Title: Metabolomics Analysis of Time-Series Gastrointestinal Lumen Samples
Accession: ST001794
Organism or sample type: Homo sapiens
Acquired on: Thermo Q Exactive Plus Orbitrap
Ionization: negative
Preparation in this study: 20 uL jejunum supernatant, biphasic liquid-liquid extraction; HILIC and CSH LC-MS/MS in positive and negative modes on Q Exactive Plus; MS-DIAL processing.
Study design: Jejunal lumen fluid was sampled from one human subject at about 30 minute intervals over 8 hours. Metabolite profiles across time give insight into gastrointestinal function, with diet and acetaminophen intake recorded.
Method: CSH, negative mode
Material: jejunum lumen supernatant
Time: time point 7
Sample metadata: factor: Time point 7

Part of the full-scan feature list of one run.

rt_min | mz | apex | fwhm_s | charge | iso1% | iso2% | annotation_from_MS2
0.06 | 154.9455 | 2.1e6 | 2 | - | - | - |
0.06 | 212.1329 | 9.1e5 | 3 | - | - | - |
0.15 | 212.0195 | 9.3e5 | 6 | - | - | - |
0.17 | 141.0151 | 3.8e6 | 7 | - | - | - |
0.17 | 212.1331 | 8.3e5 | 6 | - | - | - |
0.19 | 154.9455 | 2.3e6 | 8 | - | - | - |
0.20 | 141.0150 | 3.6e6 | 2 | - | - | - |
0.26 | 141.0151 | 3.8e6 | 3 | - | - | - |
0.28 | 141.0152 | 3.6e6 | 3 | - | - | - |
0.28 | 154.9455 | 2.1e6 | 8 | - | - | - |
0.31 | 212.0141 | 9.5e5 | 3 | - | - | - |
0.32 | 212.1293 | 1.2e6 | 2 | - | - | - |
0.33 | 141.0151 | 3.7e6 | 4 | - | - | - |
0.36 | 212.0825 | 2.3e6 | 3 | - | - | - |
0.36 | 396.9850 | 1.1e6 | 1 | - | - | - |
0.36 | 367.2420 | 8.6e5 | 5 | 1 | 18 | 39 |
0.37 | 230.0113 | 7.4e6 | 2 | 1 | 8 | 4 | C8H9NO5S [M-H]-
0.37 | 353.0860 | 6.6e6 | 2 | 1 | 17 | - |
0.37 | 139.0050 | 2.9e6 | 2 | - | - | - |
0.37 | 179.0332 | 2.9e6 | 2 | 1 | 10 | - |
0.37 | 191.0543 | 2.1e6 | 2 | - | - | - |
0.37 | 359.0754 | 1.9e6 | 1 | - | - | - |
0.37 | 197.0299 | 1.7e6 | 1 | - | - | - |
0.37 | 330.0448 | 1.6e6 | 2 | - | - | - |
0.37 | 167.0192 | 1.1e6 | 2 | - | - | - |
0.37 | 369.0264 | 1.0e6 | 2 | - | - | - |
0.37 | 161.0073 | 8.7e5 | 2 | - | - | - |
0.37 | 246.0063 | 8.2e5 | 2 | - | - | - |
0.37 | 274.9853 | 1.9e6 | 2 | - | - | - |
0.37 | 189.0024 | 1.9e6 | 2 | - | - | - |
0.37 | 329.0166 | 1.8e6 | 2 | - | - | - |
0.37 | 117.0175 | 9.3e5 | 4 | - | - | - |
0.37 | 197.8062 | 8.8e5 | 2 | - | - | - |
0.38 | 139.0052 | 5.9e6 | 2 | - | - | - |
0.38 | 259.0268 | 3.1e6 | 2 | 1 | 9 | - | C10H11O6S-
0.38 | 484.2810 | 1.3e6 | 1 | - | - | - |
0.38 | 261.0059 | 1.0e6 | 2 | - | - | - |
0.38 | 188.9845 | 8.4e5 | 2 | - | - | - |
0.39 | 464.2990 | 6.8e7 | 2 | 1 | 29 | 5 |
0.39 | 448.3044 | 5.5e7 | 2 | 1 | 30 | 5 |
0.39 | 514.2815 | 1.9e7 | 2 | 1 | 30 | 5 |
0.39 | 446.2888 | 2.4e6 | 2 | 1 | 27 | - |
0.39 | 380.9901 | 2.3e6 | 2 | - | - | - |
0.39 | 237.0787 | 2.3e6 | 2 | - | - | - |
0.39 | 367.0108 | 2.1e6 | 2 | - | - | - |
0.39 | 352.0841 | 2.0e6 | 2 | - | - | - |
0.39 | 195.0680 | 1.6e6 | 2 | - | - | - |
0.39 | 180.0319 | 1.4e6 | 3 | - | - | - |
0.39 | 167.0366 | 1.2e6 | 2 | - | - | - |
0.39 | 378.0996 | 1.1e6 | 2 | 1 | 10 | - |
0.39 | 413.1617 | 1.0e6 | 2 | - | - | - |
0.39 | 913.6119 | 8.7e5 | 2 | - | - | - |
0.39 | 423.0006 | 8.6e5 | 2 | - | - | - |
0.39 | 929.6072 | 8.5e5 | 2 | - | - | - |
0.40 | 498.2869 | 3.3e7 | 2 | 1 | 31 | 4 |
0.40 | 496.2712 | 1.1e6 | 2 | - | - | - |
0.40 | 114.9344 | 8.1e5 | 16 | - | - | - |
0.40 | 217.0467 | 1.5e7 | 2 | 1 | 8 | 32 |
0.40 | 215.0310 | 1.1e7 | 3 | 1 | 7 | 36 |
0.40 | 623.1587 | 3.5e6 | 3 | 1 | 31 | 10 | C28H31O16-
0.40 | 273.0368 | 1.9e6 | 3 | - | - | - |
0.40 | 209.0619 | 1.7e6 | 1 | - | - | - |
0.40 | 325.1824 | 1.3e6 | 1 | - | - | - |
0.40 | 311.1669 | 1.3e6 | 2 | - | - | - |
0.40 | 630.3828 | 1.2e6 | 3 | - | - | - |
0.40 | 207.0665 | 1.1e6 | 4 | - | - | - |
0.40 | 227.0529 | 1.1e6 | 1 | - | - | - |
0.40 | 425.1086 | 8.7e5 | 2 | - | - | - |
0.40 | 293.0863 | 7.8e5 | 2 | - | - | - |
0.41 | 181.0699 | 9.2e7 | 2 | 1 | 6 | 1 |
0.41 | 369.1187 | 3.2e7 | 2 | 1 | 13 | - |
0.41 | 371.1344 | 2.7e7 | 1 | 1 | 14 | - |
0.41 | 367.1031 | 1.1e7 | 2 | 1 | 15 | - |
0.41 | 477.1013 | 8.9e6 | 2 | 1 | 24 | 3 | Isorhamnetin-3-O-glucoside, C22H22O12 [M-H]-
0.41 | 179.0544 | 8.2e6 | 3 | 1 | 6 | - |
0.41 | 368.1224 | 7.8e6 | 1 | - | - | - |
0.41 | 370.1380 | 6.3e6 | 1 | - | - | - |
0.41 | 391.2865 | 5.6e6 | 3 | 1 | 25 | - |
0.41 | 237.0600 | 5.6e6 | 2 | 1 | 10 | - |
0.41 | 305.0498 | 4.9e6 | 2 | 1 | 14 | 20 |
0.41 | 311.0756 | 3.9e6 | 2 | 1 | 13 | - |
0.41 | 373.0310 | 3.7e6 | 2 | 1 | 19 | 29 |
0.41 | 366.1069 | 3.2e6 | 2 | - | - | - |
0.41 | 309.0600 | 3.0e6 | 2 | 1 | 15 | - |
0.41 | 187.0958 | 2.7e6 | 4 | 1 | 9 | - |
0.41 | 226.9948 | 2.7e6 | 2 | - | - | - |
0.41 | 289.0702 | 2.4e6 | 2 | 1 | 17 | 16 |
0.41 | 180.0648 | 2.0e6 | 2 | - | - | - |
0.41 | 347.0519 | 1.7e6 | 2 | - | - | - |
0.41 | 243.0607 | 1.7e6 | 2 | - | - | - |
0.41 | 163.0593 | 1.6e6 | 2 | - | - | - |
0.41 | 161.0437 | 1.5e6 | 3 | - | - | - |
0.41 | 177.0387 | 1.4e6 | 3 | - | - | - |
0.41 | 143.0331 | 1.3e6 | 2 | - | - | - |
0.41 | 337.0927 | 1.2e6 | 2 | - | - | - |
0.41 | 228.9917 | 9.2e5 | 3 | - | - | - |
0.41 | 285.0440 | 9.0e5 | 3 | - | - | - | C12H13O6S-
0.41 | 339.1084 | 9.0e5 | 2 | - | - | - |
0.41 | 433.1114 | 8.6e5 | 2 | - | - | - |
0.42 | 335.0390 | 6.3e6 | 2 | 1 | 20 | - | C15H11O9-
